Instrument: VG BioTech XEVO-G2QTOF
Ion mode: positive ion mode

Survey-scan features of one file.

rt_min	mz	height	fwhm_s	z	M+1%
2.30	275.113	3.1e2	1	-	-
2.30	306.042	5.5e2	2	-	-
2.31	158.002	2.9e2	2	-	-
2.31	138.057	5.8e2	1	-	-
2.31	259.136	3.0e2	1	-	-
2.31	175.121	3.4e2	2	-	-
2.31	146.066	3.6e2	1	-	-
2.32	236.133	4.1e2	2	-	-
2.33	327.047	3.7e2	2	-	-
2.33	306.042	3.3e2	0	-	-
2.33	127.040	3.3e2	1	-	-
2.33	365.192	3.5e2	2	-	-
2.34	327.053	3.5e2	1	-	-
2.34	103.054	3.9e2	2	-	-
2.35	365.185	2.6e2	1	-	-
2.36	130.969	2.6e2	1	-	-
2.36	141.959	4.0e2	3	-	-
2.37	110.022	2.8e2	2	-	-
2.37	110.019	3.8e2	2	-	-
2.38	140.070	2.7e2	1	-	-
2.39	485.223	5.4e2	1	1	38
2.39	385.115	3.3e2	1	-	-
2.39	111.020	2.8e2	3	-	-
2.39	196.067	2.7e2	1	-	-
2.39	223.056	3.1e2	3	-	-
2.39	112.076	4.8e2	5	-	-
2.39	167.087	4.6e2	1	-	-
2.40	385.112	4.1e2	1	-	-
2.40	159.087	3.1e2	1	-	-
2.41	385.100	2.8e2	1	-	-
2.41	373.043	3.4e2	1	-	-
2.42	162.054	3.1e2	2	-	-
2.42	182.987	3.2e2	1	-	-
2.42	342.116	3.4e2	1	-	-
2.43	373.048	3.3e2	1	-	-
2.43	140.072	3.3e2	3	-	-
2.43	162.056	4.6e2	1	-	-
2.43	130.966	4.1e2	3	-	-
2.43	141.957	3.5e2	1	-	-
2.43	485.221	3.1e2	1	-	-
2.43	178.090	4.8e2	2	-	-
2.43	161.064	3.5e2	2	-	-
2.43	312.139	3.0e2	1	-	-
2.44	186.955	5.2e2	1	-	-
2.44	195.122	5.0e2	1	-	-
2.45	365.195	5.3e2	1	-	-
2.45	312.126	3.9e2	1	-	-
2.45	279.099	2.7e2	1	-	-
2.46	384.110	2.7e2	1	1	39
2.46	225.076	6.1e2	3	-	-
2.46	279.095	3.4e2	1	-	-
2.46	127.040	5.7e2	2	-	-
2.47	158.002	4.2e2	1	-	-
2.47	231.048	3.3e2	1	-	-
2.48	110.018	4.4e2	1	-	-
2.48	186.953	4.6e2	1	-	-
2.48	110.020	4.2e2	1	-	-
2.49	202.109	3.2e2	1	-	-
2.49	199.988	2.8e2	1	-	-
2.49	130.967	3.9e2	7	-	-
2.50	158.003	5.1e2	2	-	-
2.51	206.043	4.3e2	1	-	-
2.52	225.076	4.4e2	1	-	-
2.53	158.077	4.0e2	1	-	-
2.54	319.129	5.0e2	1	-	-
2.54	175.120	2.9e2	1	-	-
2.54	225.080	3.1e2	1	-	-
2.55	158.003	3.9e2	2	-	-
2.55	128.950	2.9e2	2	-	-
2.56	355.114	4.2e2	2	-	-
2.56	125.024	4.5e2	2	-	-
2.56	158.005	2.8e2	1	-	-
2.57	199.064	3.4e2	2	-	-
2.58	207.066	2.9e2	1	-	-
2.58	158.002	4.3e2	1	-	-
2.58	238.091	5.2e2	1	-	-
2.58	186.958	4.1e2	1	-	-
2.58	158.086	3.0e2	0	-	-
2.59	110.022	2.8e2	1	-	-
2.59	332.137	3.2e2	3	-	-
2.61	186.957	6.0e2	1	-	-
2.61	268.067	3.0e2	2	-	-
2.62	111.021	4.3e2	1	-	-
2.62	392.108	2.9e2	1	-	-
2.62	400.149	5.1e2	1	-	-
2.62	110.019	4.7e2	1	-	-
2.63	238.090	4.9e2	1	1	21
2.63	130.065	5.7e2	3	-	-
2.64	182.985	2.8e2	1	-	-
2.67	279.092	3.2e2	0	-	-
2.68	186.954	5.2e2	3	-	-
2.68	130.966	4.5e2	3	-	-
2.70	141.956	2.9e2	1	-	-
2.71	284.997	3.2e2	1	-	-
2.71	485.118	2.8e2	1	-	-
2.73	158.005	3.6e2	1	-	-
2.74	128.952	2.9e2	3	-	-
2.75	158.003	3.7e2	2	-	-
2.76	111.020	5.9e2	2	-	-
2.77	199.988	2.7e2	1	-	-
